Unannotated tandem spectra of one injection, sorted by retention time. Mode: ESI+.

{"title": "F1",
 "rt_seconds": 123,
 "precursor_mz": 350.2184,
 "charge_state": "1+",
 "mz": [171.121,133.105,332.225,332.188,218.159,143.090,123.082,164.109,115.095,332.265,209.078],
 "relInt": [1.00,0.12,0.10,0.10,0.10,0.08,0.06,0.06,0.05,0.05,0.05]}

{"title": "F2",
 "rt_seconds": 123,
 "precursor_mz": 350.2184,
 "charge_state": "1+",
 "mz": [332.267,218.138,171.079,333.245,290.298,331.393,276.189,113.144,304.208,314.294,292.254,169.128,291.290,315.287,151.167,240.025,272.213,251.283,306.126,236.252,97.084,162.035],
 "relInt": [1.00,0.66,0.61,0.19,0.17,0.12,0.09,0.09,0.08,0.08,0.07,0.07,0.06,0.06,0.06,0.05,0.05,0.05,0.05,0.04,0.04,0.04]}

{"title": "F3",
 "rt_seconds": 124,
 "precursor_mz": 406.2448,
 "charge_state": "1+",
 "mz": [388.299,389.296,346.142,387.437,318.320,348.087,115.126,363.429,123.157,165.027,297.067,243.196,370.414,205.248,347.060,364.367,361.357,219.112,292.106,343.243,178.200,137.159],
 "relInt": [1.00,0.34,0.20,0.12,0.10,0.08,0.08,0.08,0.08,0.07,0.07,0.07,0.06,0.06,0.06,0.06,0.06,0.06,0.06,0.05,0.05,0.05]}

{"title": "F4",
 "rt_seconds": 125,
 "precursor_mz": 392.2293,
 "mz": [374.248,332.225,375.222,113.135,329.229,356.289,280.172,123.076,278.169,148.978,111.138,150.055,239.144,313.124,99.067,318.338,238.257,164.114,217.790,348.377,261.897,167.115],
 "relInt": [1.00,0.22,0.19,0.16,0.15,0.15,0.11,0.09,0.09,0.08,0.08,0.08,0.07,0.07,0.07,0.06,0.06,0.06,0.06,0.06,0.06,0.05]}

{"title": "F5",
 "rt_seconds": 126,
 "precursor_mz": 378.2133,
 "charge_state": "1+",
 "mz": [360.215,361.248,318.344,99.116,183.178,290.257,315.229,141.120,342.404,123.132,336.346,265.181,151.180,137.040,113.152,95.123,346.262,297.160,272.304,320.359,139.111,171.199],
 "relInt": [1.00,0.24,0.21,0.19,0.18,0.16,0.14,0.13,0.12,0.12,0.11,0.11,0.11,0.09,0.09,0.09,0.09,0.08,0.08,0.07,0.07,0.07]}

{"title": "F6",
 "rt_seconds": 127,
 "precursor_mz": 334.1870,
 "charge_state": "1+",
 "mz": [316.227,97.113,171.154,317.218,169.176,274.217,141.081,115.137,123.122,289.199,273.308,149.028,155.177,306.272,272.231,98.967,215.153,137.135,284.251,231.196,263.221,180.203],
 "relInt": [1.00,0.34,0.29,0.27,0.19,0.18,0.16,0.15,0.15,0.14,0.14,0.13,0.12,0.12,0.12,0.11,0.10,0.09,0.09,0.08,0.08,0.07]}

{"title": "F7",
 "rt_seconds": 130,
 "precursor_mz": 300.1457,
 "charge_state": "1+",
 "mz": [282.186,283.215,255.194,240.138,212.195,265.195,254.180,226.194,272.277,258.208,223.209,224.216,200.111,109.114,184.177,199.196,204.118,198.246,256.239,264.193,123.164,144.090],
 "relInt": [1.00,0.49,0.26,0.16,0.11,0.11,0.10,0.09,0.09,0.08,0.08,0.08,0.07,0.07,0.06,0.06,0.06,0.05,0.05,0.05,0.05,0.05]}

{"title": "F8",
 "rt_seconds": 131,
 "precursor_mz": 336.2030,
 "mz": [318.261,319.261,290.089,97.135,300.209,276.230,278.232,301.229,137.060,294.237,292.255,204.205,115.131,291.212,317.350,258.284,273.205,164.129,124.100,109.073,149.153,122.127],
 "relInt": [1.00,0.26,0.17,0.13,0.13,0.12,0.11,0.09,0.09,0.08,0.07,0.07,0.07,0.06,0.06,0.05,0.05,0.05,0.05,0.05,0.05,0.04]}

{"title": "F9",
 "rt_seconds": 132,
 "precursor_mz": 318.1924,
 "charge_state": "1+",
 "mz": [300.281,301.084,221.122,283.175,273.275,155.083,198.185,99.062,113.106,164.148,177.104,258.098,194.233,290.306,123.144,220.153,195.190,143.077,256.205,165.169,153.086,276.184],
 "relInt": [1.00,0.95,0.24,0.24,0.23,0.20,0.17,0.17,0.16,0.15,0.14,0.14,0.14,0.13,0.13,0.12,0.12,0.11,0.11,0.10,0.10,0.10]}

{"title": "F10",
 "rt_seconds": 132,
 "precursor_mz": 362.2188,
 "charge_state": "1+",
 "mz": [344.282,353.932,345.187,301.251,300.202,299.179,317.158,327.283,109.094,232.219,281.041,199.174,123.165,318.388,284.263,274.243,304.379,343.176,316.350,326.306,288.358,169.149],
 "relInt": [1.00,0.54,0.54,0.33,0.24,0.24,0.22,0.22,0.17,0.15,0.15,0.12,0.12,0.11,0.11,0.11,0.10,0.09,0.09,0.09,0.08,0.08]}

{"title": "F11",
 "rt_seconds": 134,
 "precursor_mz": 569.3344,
 "mz": [552.335,551.663,558.006,556.285,560.809,550.664,543.301,557.192,529.557],
 "relInt": [1.00,0.49,0.12,0.10,0.09,0.09,0.08,0.06,0.04]}

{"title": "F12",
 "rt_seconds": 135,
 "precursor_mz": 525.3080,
 "mz": [507.385,508.236,516.716,513.684,465.319,508.852,512.536,426.989,499.309,493.442,295.239,407.234,489.316,479.424,415.157,383.356],
 "relInt": [1.00,0.95,0.22,0.12,0.11,0.07,0.06,0.06,0.05,0.05,0.05,0.05,0.05,0.04,0.04,0.04]}

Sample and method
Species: Homo sapiens
MS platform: LTQ Orbitrap Velos
Preparation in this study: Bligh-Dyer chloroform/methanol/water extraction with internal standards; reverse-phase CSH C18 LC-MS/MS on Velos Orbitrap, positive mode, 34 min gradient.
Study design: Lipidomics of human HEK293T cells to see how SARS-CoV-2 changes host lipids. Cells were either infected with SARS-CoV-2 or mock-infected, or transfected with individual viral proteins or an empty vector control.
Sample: material: cells; time: 24 h; treatment: mock infection; strain: HEK293T-ACE2
Dataset: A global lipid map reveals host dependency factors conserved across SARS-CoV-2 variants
